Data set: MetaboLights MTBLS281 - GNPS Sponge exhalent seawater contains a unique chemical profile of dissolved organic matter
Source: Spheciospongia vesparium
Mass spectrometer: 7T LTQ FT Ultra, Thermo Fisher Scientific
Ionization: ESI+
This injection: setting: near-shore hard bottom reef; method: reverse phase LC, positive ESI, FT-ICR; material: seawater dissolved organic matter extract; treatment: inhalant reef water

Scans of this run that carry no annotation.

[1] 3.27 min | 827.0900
{415.090, 23}; {485.952, 16}; {498.910, 17}; {507.082, 18}; {534.157, 12}; {537.341, 13}; {599.198, 13}; {633.090, 14}; {634.395, 25}; {656.141, 30}; {674.154, 16}; {702.072, 26}; {737.321, 14}; {762.207, 13}; {764.924, 29}; {773.484, 13}; {782.226, 27}; {783.187, 42}; {798.491, 22}; {808.241, 45}; {808.954, 100}; {809.984, 25}

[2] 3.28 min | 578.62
{380.416, 4}; {479.070, 3}; {488.999, 4}; {498.210, 4}; {503.144, 4}; {516.148, 9}; {517.127, 7}; {518.127, 4}; {524.039, 4}; {524.942, 7}; {532.945, 4}; {534.244, 25}; {535.255, 13}; {542.017, 17}; {543.004, 32}; {544.092, 4}; {549.188, 3}; {554.030, 3}; {556.505, 3}; {560.070, 100}; {561.029, 85}; {562.112, 16}

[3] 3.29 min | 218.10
{126.015, 8}; {138.134, 8}; {144.138, 5}; {144.879, 3}; {147.997, 3}; {154.825, 3}; {159.106, 5}; {161.981, 4}; {167.933, 39}; {171.163, 3}; {172.045, 16}; {173.137, 5}; {174.098, 11}; {174.942, 5}; {176.021, 23}; {182.047, 3}; {186.018, 27}; {188.976, 4}; {190.103, 18}; {199.978, 100}; {201.004, 14}; {208.882, 6}

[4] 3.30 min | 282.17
{133.913, 2}; {135.969, 3}; {178.061, 3}; {194.133, 4}; {204.074, 3}; {208.149, 5}; {209.004, 2}; {218.170, 3}; {220.048, 7}; {222.098, 10}; {235.990, 11}; {236.890, 4}; {238.146, 13}; {239.139, 3}; {240.081, 3}; {246.040, 9}; {249.966, 2}; {254.169, 5}; {263.199, 5}; {264.079, 100}; {265.063, 13}

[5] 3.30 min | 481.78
{401.102, 5}; {403.107, 4}; {404.965, 3}; {410.207, 3}; {417.296, 3}; {419.108, 6}; {420.225, 7}; {421.230, 5}; {422.210, 7}; {423.145, 3}; {428.074, 3}; {435.151, 8}; {436.100, 12}; {437.152, 18}; {438.233, 11}; {445.064, 11}; {446.102, 19}; {446.970, 4}; {454.245, 4}; {463.035, 96}; {464.085, 100}; {465.117, 14}

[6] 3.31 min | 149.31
{93.960, 2}; {102.001, 6}; {102.955, 2}; {103.970, 8}; {105.015, 3}; {106.923, 7}; {111.000, 2}; {112.904, 4}; {119.882, 4}; {120.889, 36}; {121.912, 16}; {130.912, 100}; {132.031, 15}; {134.959, 2}; {140.112, 7}

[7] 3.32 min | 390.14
{243.245, 2}; {246.081, 2}; {285.005, 2}; {310.036, 3}; {326.121, 3}; {327.343, 2}; {328.185, 9}; {330.112, 5}; {330.985, 3}; {344.087, 12}; {345.242, 8}; {346.078, 21}; {354.001, 13}; {354.938, 13}; {362.291, 4}; {372.125, 100}; {373.050, 35}; {381.287, 4}

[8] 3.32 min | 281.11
{133.978, 3}; {192.014, 2}; {193.123, 2}; {194.120, 2}; {195.065, 3}; {206.038, 3}; {207.047, 3}; {216.126, 4}; {219.102, 10}; {220.006, 4}; {221.094, 6}; {222.096, 3}; {234.215, 5}; {235.151, 10}; {236.066, 4}; {237.114, 14}; {245.075, 9}; {252.098, 2}; {253.116, 4}; {262.133, 18}; {263.018, 100}; {264.080, 10}

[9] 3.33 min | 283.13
{165.055, 2}; {183.056, 2}; {209.090, 3}; {210.159, 3}; {210.957, 2}; {219.233, 3}; {221.125, 5}; {222.123, 8}; {223.153, 5}; {224.151, 3}; {236.001, 2}; {237.098, 13}; {238.021, 7}; {239.100, 12}; {240.153, 3}; {241.138, 3}; {247.114, 10}; {248.119, 2}; {255.095, 6}; {264.166, 10}; {265.030, 100}; {266.070, 12}

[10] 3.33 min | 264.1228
{145.984, 3}; {160.099, 3}; {164.046, 3}; {178.064, 9}; {191.173, 3}; {192.051, 4}; {200.078, 5}; {202.120, 11}; {203.095, 3}; {204.031, 9}; {205.055, 5}; {206.058, 5}; {218.085, 18}; {219.022, 6}; {220.119, 15}; {222.048, 9}; {228.122, 10}; {232.204, 3}; {234.195, 3}; {236.056, 10}; {246.066, 100}; {246.994, 15}

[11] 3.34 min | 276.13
{183.968, 3}; {190.159, 4}; {202.041, 3}; {203.008, 3}; {204.131, 4}; {212.195, 6}; {214.035, 8}; {215.129, 4}; {216.161, 10}; {217.186, 7}; {218.062, 4}; {230.047, 20}; {231.101, 9}; {231.957, 16}; {233.996, 6}; {240.123, 6}; {241.049, 3}; {244.092, 5}; {248.091, 8}; {257.119, 3}; {258.086, 100}; {259.036, 24}

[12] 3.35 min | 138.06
{56.948, 3}; {66.921, 3}; {69.053, 10}; {82.001, 14}; {92.946, 4}; {93.941, 7}; {95.011, 12}; {95.895, 100}; {96.857, 17}; {105.952, 3}; {110.000, 46}; {111.005, 34}; {119.915, 52}; {120.998, 42}; {123.142, 4}; {129.170, 6}

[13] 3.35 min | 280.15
{134.000, 4}; {150.054, 3}; {176.205, 3}; {190.032, 4}; {192.104, 3}; {194.181, 4}; {206.060, 4}; {208.066, 3}; {216.092, 8}; {218.058, 8}; {219.111, 3}; {220.044, 11}; {221.100, 6}; {234.087, 25}; {235.159, 6}; {236.041, 13}; {238.013, 4}; {244.085, 11}; {248.225, 3}; {252.056, 6}; {262.108, 100}; {263.040, 17}

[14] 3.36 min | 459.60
{356.110, 3}; {371.319, 3}; {377.097, 3}; {378.058, 4}; {378.999, 4}; {394.900, 5}; {397.039, 4}; {398.069, 9}; {400.042, 5}; {413.091, 13}; {414.148, 9}; {415.186, 16}; {416.152, 18}; {423.053, 19}; {424.007, 18}; {425.116, 6}; {431.023, 3}; {432.092, 4}; {441.113, 100}; {442.031, 81}; {443.128, 9}; {450.867, 3}

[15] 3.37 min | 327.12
{247.235, 2}; {249.243, 2}; {253.176, 2}; {262.987, 2}; {265.070, 10}; {266.008, 4}; {267.080, 7}; {268.092, 3}; {270.175, 3}; {270.962, 3}; {281.013, 15}; {282.105, 6}; {283.080, 12}; {285.061, 2}; {291.139, 11}; {292.104, 3}; {295.306, 3}; {297.187, 3}; {299.143, 4}; {308.379, 7}; {309.091, 100}; {309.994, 17}

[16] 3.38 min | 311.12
{153.052, 11}; {221.041, 2}; {223.037, 3}; {237.145, 2}; {239.112, 2}; {249.084, 9}; {250.168, 2}; {251.100, 6}; {265.103, 13}; {266.132, 3}; {267.106, 13}; {275.038, 9}; {276.098, 4}; {283.189, 5}; {293.083, 100}; {294.040, 19}

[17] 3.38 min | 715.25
{359.053, 6}; {363.205, 5}; {429.920, 7}; {480.085, 5}; {507.147, 5}; {531.258, 7}; {553.093, 7}; {562.423, 5}; {568.147, 6}; {569.066, 8}; {606.831, 7}; {635.020, 5}; {653.218, 8}; {660.906, 6}; {668.917, 9}; {671.249, 12}; {678.995, 16}; {680.304, 8}; {684.200, 8}; {692.422, 10}; {696.992, 100}; {698.126, 29}

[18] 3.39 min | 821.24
{373.031, 5}; {399.009, 6}; {487.054, 6}; {493.055, 8}; {504.212, 11}; {508.265, 5}; {580.489, 7}; {582.177, 6}; {598.217, 9}; {698.073, 7}; {719.903, 10}; {721.967, 7}; {733.986, 9}; {741.554, 18}; {759.318, 16}; {770.139, 6}; {776.749, 15}; {777.553, 6}; {778.091, 10}; {785.086, 18}; {802.570, 7}; {803.094, 100}

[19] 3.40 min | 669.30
{293.200, 3}; {364.064, 3}; {366.669, 4}; {413.718, 6}; {452.146, 4}; {453.272, 3}; {482.046, 5}; {545.245, 5}; {555.674, 3}; {587.134, 4}; {597.410, 4}; {606.171, 4}; {607.071, 11}; {608.230, 4}; {616.073, 6}; {623.301, 5}; {625.170, 30}; {626.427, 4}; {633.093, 15}; {634.110, 6}; {651.133, 100}; {651.961, 27}

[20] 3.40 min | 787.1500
{275.249, 13}; {382.290, 7}; {453.141, 11}; {461.087, 23}; {522.335, 14}; {557.308, 8}; {582.203, 9}; {599.979, 10}; {628.276, 12}; {653.450, 9}; {669.116, 8}; {693.224, 7}; {723.249, 7}; {724.983, 26}; {725.484, 9}; {735.149, 10}; {741.054, 7}; {743.182, 14}; {750.903, 11}; {768.282, 21}; {769.095, 100}; {770.130, 23}

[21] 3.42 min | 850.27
{386.315, 7}; {450.253, 5}; {501.337, 8}; {540.306, 5}; {562.667, 6}; {597.294, 15}; {608.252, 7}; {688.507, 7}; {689.560, 11}; {751.422, 5}; {762.307, 6}; {767.893, 6}; {788.178, 15}; {797.430, 9}; {804.128, 7}; {806.114, 10}; {809.541, 6}; {814.170, 5}; {827.423, 8}; {832.115, 100}; {832.817, 7}; {833.424, 5}

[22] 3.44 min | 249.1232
{158.093, 4}; {160.114, 3}; {176.094, 3}; {177.176, 3}; {186.951, 37}; {187.919, 5}; {189.148, 9}; {190.039, 7}; {192.982, 3}; {202.119, 5}; {203.006, 20}; {204.116, 16}; {205.066, 19}; {206.109, 6}; {207.065, 7}; {213.013, 6}; {218.189, 3}; {219.062, 5}; {221.156, 8}; {230.074, 8}; {231.000, 100}; {232.099, 27}

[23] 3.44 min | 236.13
{136.106, 2}; {150.116, 4}; {160.038, 3}; {162.064, 5}; {164.033, 3}; {173.045, 4}; {174.019, 6}; {176.056, 11}; {177.144, 2}; {178.025, 3}; {180.083, 4}; {190.045, 24}; {191.104, 7}; {192.018, 20}; {194.091, 7}; {200.046, 6}; {201.018, 2}; {203.961, 2}; {208.149, 9}; {218.047, 100}; {218.944, 15}; {221.051, 19}

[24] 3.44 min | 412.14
{323.050, 2}; {332.195, 3}; {348.235, 3}; {350.203, 5}; {351.222, 3}; {352.107, 4}; {358.070, 3}; {366.106, 10}; {367.155, 5}; {368.066, 12}; {369.053, 2}; {376.090, 13}; {377.091, 7}; {380.409, 3}; {393.115, 5}; {394.125, 100}; {395.048, 18}; {402.849, 3}

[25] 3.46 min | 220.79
{110.977, 4}; {137.065, 5}; {148.078, 7}; {148.892, 4}; {160.029, 7}; {160.974, 14}; {161.931, 9}; {164.089, 6}; {165.092, 4}; {172.962, 4}; {174.117, 19}; {174.980, 17}; {176.038, 26}; {177.090, 21}; {178.015, 15}; {179.013, 13}; {188.042, 6}; {191.996, 19}; {193.093, 15}; {202.001, 66}; {203.057, 100}; {204.026, 18}

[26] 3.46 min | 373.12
{214.000, 7}; {250.165, 3}; {268.168, 5}; {284.206, 3}; {286.213, 3}; {309.204, 3}; {310.074, 5}; {311.160, 7}; {314.095, 4}; {318.953, 3}; {326.137, 4}; {327.027, 12}; {328.077, 11}; {329.116, 15}; {330.093, 3}; {336.229, 6}; {337.051, 12}; {338.169, 3}; {341.132, 3}; {354.164, 37}; {355.075, 100}; {356.019, 24}

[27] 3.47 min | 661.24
{297.067, 9}; {514.739, 11}; {572.325, 8}; {573.748, 8}; {583.395, 7}; {590.064, 7}; {597.043, 10}; {599.079, 16}; {602.349, 9}; {607.202, 13}; {608.079, 9}; {615.089, 7}; {616.084, 7}; {616.976, 28}; {617.490, 11}; {618.328, 7}; {625.046, 40}; {625.960, 12}; {642.364, 9}; {643.124, 100}; {644.021, 63}; {652.207, 10}

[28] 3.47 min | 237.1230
{136.945, 2}; {152.958, 3}; {163.067, 2}; {165.103, 3}; {175.004, 4}; {177.104, 5}; {177.954, 4}; {179.021, 2}; {180.953, 4}; {191.072, 13}; {191.966, 5}; {193.130, 10}; {195.110, 4}; {201.016, 4}; {205.052, 3}; {206.241, 2}; {209.190, 9}; {219.013, 100}; {220.063, 13}; {228.184, 2}

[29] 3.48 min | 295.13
{206.135, 3}; {207.072, 3}; {209.104, 3}; {220.154, 2}; {221.177, 3}; {221.987, 3}; {230.995, 4}; {231.956, 4}; {233.081, 10}; {234.031, 8}; {235.119, 7}; {248.179, 8}; {249.121, 17}; {250.114, 8}; {251.095, 19}; {258.224, 4}; {259.118, 8}; {265.243, 3}; {267.120, 5}; {276.121, 21}; {277.042, 100}; {278.049, 18}

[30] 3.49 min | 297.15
{167.028, 2}; {224.202, 2}; {233.049, 4}; {235.056, 5}; {237.056, 19}; {238.062, 4}; {239.130, 3}; {250.155, 3}; {251.138, 15}; {252.091, 6}; {253.044, 11}; {254.143, 4}; {260.998, 9}; {268.218, 3}; {269.137, 2}; {278.148, 13}; {279.086, 100}; {280.081, 15}; {287.890, 2}

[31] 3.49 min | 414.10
{308.095, 3}; {314.169, 3}; {334.072, 3}; {336.216, 3}; {351.077, 2}; {352.070, 7}; {352.953, 5}; {354.210, 4}; {360.244, 2}; {361.127, 2}; {368.047, 14}; {369.094, 6}; {370.206, 15}; {378.014, 17}; {378.977, 9}; {382.097, 2}; {384.185, 2}; {386.249, 4}; {395.155, 15}; {396.105, 100}; {397.065, 22}; {406.134, 2}

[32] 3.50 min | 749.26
{381.919, 8}; {402.964, 5}; {406.407, 5}; {409.258, 5}; {423.206, 6}; {523.339, 12}; {572.239, 7}; {596.028, 8}; {634.089, 12}; {642.127, 6}; {651.308, 8}; {673.289, 11}; {678.876, 16}; {695.021, 6}; {703.080, 6}; {705.116, 19}; {706.327, 9}; {713.217, 20}; {719.185, 7}; {731.079, 100}; {732.074, 34}; {739.479, 7}

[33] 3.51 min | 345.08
{256.081, 5}; {263.072, 3}; {268.149, 3}; {272.230, 3}; {273.145, 2}; {280.895, 4}; {283.131, 5}; {284.063, 5}; {285.074, 5}; {299.060, 12}; {300.163, 13}; {301.111, 10}; {302.084, 4}; {303.136, 3}; {308.148, 3}; {309.080, 15}; {310.165, 3}; {316.126, 5}; {317.256, 5}; {326.128, 24}; {327.017, 100}; {328.039, 30}

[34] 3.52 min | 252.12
{166.168, 3}; {178.052, 3}; {180.101, 3}; {190.100, 4}; {191.033, 3}; {192.040, 5}; {193.112, 4}; {194.078, 2}; {206.095, 10}; {207.026, 3}; {208.117, 9}; {209.211, 2}; {210.126, 3}; {216.213, 4}; {224.068, 3}; {233.057, 13}; {234.010, 100}; {235.020, 9}

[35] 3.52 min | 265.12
{177.140, 3}; {177.964, 2}; {179.088, 3}; {200.992, 2}; {203.000, 6}; {204.206, 2}; {205.061, 5}; {206.036, 2}; {219.061, 17}; {220.159, 4}; {221.047, 10}; {222.092, 2}; {223.184, 3}; {229.022, 6}; {230.138, 2}; {233.036, 3}; {235.167, 3}; {237.113, 7}; {246.007, 4}; {247.059, 100}; {248.000, 17}

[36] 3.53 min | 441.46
{325.242, 3}; {361.127, 2}; {361.956, 3}; {370.046, 3}; {376.944, 3}; {379.069, 8}; {380.075, 4}; {381.046, 3}; {388.140, 3}; {395.083, 10}; {396.134, 5}; {397.114, 11}; {398.291, 7}; {405.104, 13}; {406.024, 6}; {410.086, 3}; {413.167, 2}; {423.074, 100}; {424.123, 45}; {425.071, 7}; {432.276, 3}

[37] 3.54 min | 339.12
{259.036, 2}; {268.089, 3}; {275.283, 3}; {276.085, 2}; {277.074, 10}; {278.090, 5}; {279.022, 5}; {280.196, 3}; {292.098, 2}; {293.099, 11}; {294.141, 9}; {295.141, 15}; {296.044, 3}; {296.981, 3}; {302.190, 3}; {303.114, 13}; {304.161, 2}; {308.979, 3}; {310.984, 3}; {320.186, 14}; {321.093, 100}; {322.063, 17}

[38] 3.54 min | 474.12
{339.264, 3}; {342.145, 7}; {374.067, 3}; {386.174, 4}; {397.959, 4}; {399.212, 3}; {410.176, 7}; {411.162, 7}; {412.155, 11}; {413.260, 4}; {414.170, 5}; {427.090, 5}; {428.157, 10}; {429.163, 13}; {430.129, 21}; {437.029, 9}; {438.211, 22}; {439.043, 19}; {444.157, 3}; {455.159, 57}; {456.103, 100}; {457.103, 31}

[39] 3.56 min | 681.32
{296.977, 6}; {325.158, 6}; {397.796, 5}; {490.324, 5}; {491.442, 5}; {549.974, 5}; {567.436, 5}; {573.937, 7}; {577.387, 5}; {616.454, 7}; {617.323, 10}; {619.000, 7}; {627.888, 6}; {635.114, 6}; {637.120, 32}; {637.632, 7}; {649.314, 15}; {662.607, 16}; {663.159, 100}; {664.037, 19}; {666.926, 11}; {672.004, 6}

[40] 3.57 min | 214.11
{122.035, 19}; {125.953, 4}; {149.955, 9}; {154.025, 13}; {158.050, 2}; {167.064, 2}; {168.011, 100}; {177.947, 2}; {186.044, 4}; {195.084, 2}; {195.982, 54}; {197.038, 3}

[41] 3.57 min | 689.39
{351.341, 4}; {378.148, 5}; {400.987, 6}; {413.184, 8}; {421.213, 4}; {525.907, 4}; {556.735, 5}; {576.496, 4}; {582.258, 5}; {591.016, 4}; {593.249, 6}; {600.946, 4}; {608.901, 7}; {610.111, 5}; {643.117, 11}; {645.157, 26}; {646.330, 7}; {652.891, 20}; {654.139, 8}; {671.057, 100}; {672.030, 45}; {673.284, 4}

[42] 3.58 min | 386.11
{201.992, 3}; {296.113, 2}; {306.269, 3}; {312.104, 2}; {322.070, 2}; {323.274, 2}; {324.106, 5}; {325.125, 3}; {326.203, 8}; {332.025, 2}; {340.202, 11}; {341.181, 5}; {342.248, 15}; {350.010, 17}; {351.049, 8}; {354.162, 3}; {356.153, 2}; {358.192, 3}; {367.393, 7}; {368.049, 100}; {369.018, 20}; {377.914, 2}

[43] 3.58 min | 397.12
{307.089, 2}; {309.085, 2}; {316.085, 2}; {317.208, 3}; {318.237, 3}; {324.309, 3}; {325.231, 2}; {335.069, 10}; {336.023, 3}; {337.156, 4}; {351.056, 9}; {352.164, 3}; {353.154, 14}; {354.106, 2}; {355.061, 2}; {361.097, 12}; {362.110, 3}; {365.106, 3}; {369.014, 3}; {378.245, 6}; {379.102, 100}; {380.021, 18}

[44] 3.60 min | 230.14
{152.031, 2}; {155.971, 10}; {162.012, 100}; {170.100, 11}; {183.964, 7}; {185.054, 3}; {185.994, 5}; {194.102, 7}; {198.070, 3}; {202.029, 5}; {212.082, 40}; {212.972, 10}; {221.153, 2}

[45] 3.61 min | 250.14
{149.961, 1}; {163.082, 2}; {164.209, 2}; {176.125, 2}; {178.044, 1}; {185.972, 1}; {188.058, 3}; {189.991, 4}; {192.031, 1}; {194.082, 1}; {204.032, 7}; {205.121, 3}; {206.056, 6}; {207.108, 1}; {208.134, 2}; {214.145, 3}; {217.984, 1}; {222.109, 4}; {231.138, 1}; {232.024, 41}; {233.011, 9}; {250.136, 100}

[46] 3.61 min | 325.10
{109.884, 2}; {212.003, 4}; {253.084, 2}; {261.044, 4}; {262.085, 3}; {263.085, 6}; {264.215, 2}; {265.094, 7}; {266.258, 3}; {268.142, 76}; {269.143, 26}; {279.046, 14}; {280.178, 5}; {281.055, 20}; {289.038, 8}; {290.103, 3}; {295.048, 2}; {296.972, 3}; {305.993, 5}; {307.047, 100}; {308.062, 16}

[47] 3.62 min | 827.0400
{303.229, 13}; {335.900, 11}; {440.422, 11}; {530.222, 10}; {542.985, 13}; {543.703, 11}; {570.383, 12}; {621.153, 13}; {645.932, 14}; {666.479, 11}; {695.520, 10}; {727.924, 11}; {753.989, 21}; {755.269, 23}; {776.435, 16}; {782.083, 23}; {782.626, 24}; {783.264, 55}; {789.979, 12}; {791.235, 45}; {808.078, 90}; {808.977, 100}

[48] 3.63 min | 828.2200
{281.940, 21}; {299.118, 15}; {303.202, 28}; {478.286, 13}; {499.828, 19}; {562.314, 15}; {583.355, 35}; {594.183, 49}; {628.146, 20}; {696.147, 21}; {722.585, 18}; {730.035, 38}; {747.995, 13}; {765.310, 34}; {766.191, 85}; {777.965, 36}; {784.207, 35}; {791.559, 21}; {792.371, 32}; {801.853, 50}; {810.220, 100}; {811.469, 37}

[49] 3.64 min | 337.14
{249.097, 2}; {273.056, 3}; {275.141, 4}; {276.245, 3}; {277.177, 2}; {291.126, 9}; {292.087, 6}; {293.092, 9}; {301.087, 12}; {307.082, 4}; {309.117, 2}; {318.236, 4}; {319.148, 100}; {320.099, 17}

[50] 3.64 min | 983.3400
{371.164, 12}; {388.895, 20}; {483.391, 19}; {484.949, 10}; {497.017, 20}; {600.327, 15}; {621.946, 9}; {650.161, 14}; {657.112, 10}; {736.662, 41}; {761.448, 10}; {792.282, 11}; {805.728, 100}; {813.237, 26}; {821.614, 11}; {835.179, 29}; {859.166, 34}; {867.975, 8}; {898.759, 19}; {903.400, 45}; {942.447, 14}; {965.121, 91}

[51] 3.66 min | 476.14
{301.239, 2}; {394.938, 4}; {396.182, 3}; {402.307, 3}; {411.984, 5}; {413.131, 7}; {414.072, 11}; {415.064, 3}; {416.222, 7}; {422.256, 4}; {423.153, 4}; {429.201, 7}; {430.075, 13}; {431.098, 10}; {432.255, 19}; {440.041, 10}; {441.007, 23}; {444.119, 4}; {457.111, 32}; {458.093, 100}; {459.034, 34}; {460.225, 3}

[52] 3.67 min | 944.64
{342.152, 7}; {398.368, 8}; {418.452, 17}; {458.153, 9}; {502.087, 7}; {506.251, 9}; {511.194, 10}; {538.880, 10}; {577.204, 11}; {580.500, 9}; {695.893, 9}; {700.519, 21}; {715.178, 9}; {732.235, 24}; {797.864, 8}; {827.846, 10}; {892.931, 9}; {900.298, 33}; {908.216, 27}; {925.880, 100}; {926.543, 13}; {934.820, 8}

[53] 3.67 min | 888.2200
{342.249, 18}; {366.083, 41}; {373.269, 19}; {454.262, 18}; {455.974, 19}; {458.424, 26}; {459.143, 18}; {606.205, 16}; {642.325, 22}; {667.244, 22}; {672.470, 25}; {684.578, 27}; {780.165, 36}; {793.164, 14}; {799.000, 22}; {826.324, 47}; {844.449, 19}; {851.482, 87}; {853.149, 19}; {869.553, 100}; {870.326, 65}; {871.386, 30}

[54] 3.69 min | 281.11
{165.086, 3}; {179.091, 2}; {180.007, 2}; {208.157, 3}; {209.111, 3}; {216.050, 3}; {219.055, 10}; {220.072, 9}; {221.022, 4}; {222.038, 2}; {234.153, 5}; {235.055, 15}; {236.221, 6}; {237.039, 16}; {238.102, 3}; {239.088, 3}; {245.103, 10}; {249.177, 3}; {253.106, 7}; {262.103, 18}; {263.075, 100}; {264.053, 10}

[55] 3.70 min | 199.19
{80.991, 4}; {97.967, 7}; {99.952, 4}; {110.993, 7}; {111.990, 4}; {121.008, 7}; {124.945, 4}; {126.011, 4}; {138.079, 4}; {139.115, 9}; {139.989, 4}; {141.070, 4}; {153.072, 18}; {154.086, 7}; {155.086, 5}; {157.027, 7}; {157.906, 24}; {163.010, 15}; {166.944, 9}; {170.991, 19}; {180.965, 100}; {181.990, 28}

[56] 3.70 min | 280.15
{175.141, 2}; {178.059, 3}; {192.102, 3}; {194.001, 3}; {202.046, 2}; {206.026, 3}; {216.195, 7}; {218.128, 8}; {220.072, 13}; {221.200, 3}; {222.182, 4}; {234.068, 19}; {235.068, 4}; {236.144, 15}; {237.112, 4}; {238.113, 5}; {244.056, 5}; {244.925, 3}; {248.096, 3}; {252.046, 6}; {262.122, 100}; {263.119, 18}

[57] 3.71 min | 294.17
{163.988, 7}; {190.175, 3}; {194.105, 4}; {206.121, 4}; {208.066, 4}; {221.109, 3}; {222.212, 4}; {230.090, 8}; {232.019, 5}; {233.069, 6}; {234.214, 18}; {248.095, 16}; {249.008, 5}; {250.097, 19}; {251.107, 4}; {258.051, 6}; {262.125, 3}; {263.970, 3}; {266.203, 8}; {275.157, 8}; {276.038, 100}; {277.101, 28}

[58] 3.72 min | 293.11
{205.163, 2}; {206.122, 3}; {229.283, 2}; {230.185, 2}; {231.084, 7}; {232.006, 4}; {233.116, 6}; {234.172, 6}; {246.186, 2}; {247.105, 14}; {248.099, 11}; {249.102, 21}; {251.173, 2}; {257.075, 5}; {261.146, 3}; {263.097, 3}; {265.104, 9}; {274.102, 14}; {275.107, 100}; {276.135, 17}; {283.944, 3}

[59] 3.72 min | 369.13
{266.243, 2}; {279.134, 2}; {286.989, 2}; {289.262, 2}; {291.000, 2}; {297.262, 3}; {305.124, 2}; {306.050, 2}; {307.125, 5}; {308.206, 4}; {309.162, 5}; {321.999, 3}; {323.104, 12}; {324.038, 5}; {325.203, 10}; {326.094, 3}; {332.974, 16}; {334.016, 4}; {341.127, 3}; {350.237, 24}; {351.079, 100}; {352.171, 20}

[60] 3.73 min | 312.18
{166.065, 3}; {168.028, 2}; {206.177, 2}; {222.015, 3}; {223.140, 2}; {238.146, 18}; {248.131, 3}; {249.119, 3}; {250.114, 10}; {251.073, 2}; {252.116, 9}; {266.105, 14}; {267.086, 7}; {268.061, 10}; {269.093, 3}; {276.026, 9}; {277.176, 3}; {282.043, 2}; {284.076, 6}; {294.119, 100}; {295.089, 22}

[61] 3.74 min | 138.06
{81.946, 7}; {95.864, 56}; {96.995, 10}; {98.010, 2}; {99.991, 3}; {109.919, 37}; {110.950, 15}; {119.921, 37}; {121.030, 100}; {123.100, 3}

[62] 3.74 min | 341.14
{253.106, 2}; {269.225, 2}; {276.968, 4}; {278.126, 3}; {279.044, 4}; {280.030, 2}; {281.044, 3}; {282.014, 3}; {294.237, 2}; {295.084, 13}; {296.094, 5}; {297.042, 9}; {298.134, 2}; {305.121, 9}; {306.092, 3}; {308.997, 3}; {313.161, 5}; {322.052, 9}; {323.002, 100}; {324.039, 18}; {332.386, 2}

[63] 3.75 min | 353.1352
{263.170, 2}; {268.062, 2}; {289.092, 3}; {291.154, 6}; {292.063, 3}; {293.047, 4}; {294.044, 3}; {306.110, 2}; {307.065, 10}; {308.262, 8}; {309.154, 12}; {316.175, 2}; {317.104, 12}; {321.317, 2}; {325.146, 3}; {334.246, 12}; {335.121, 100}; {336.050, 20}
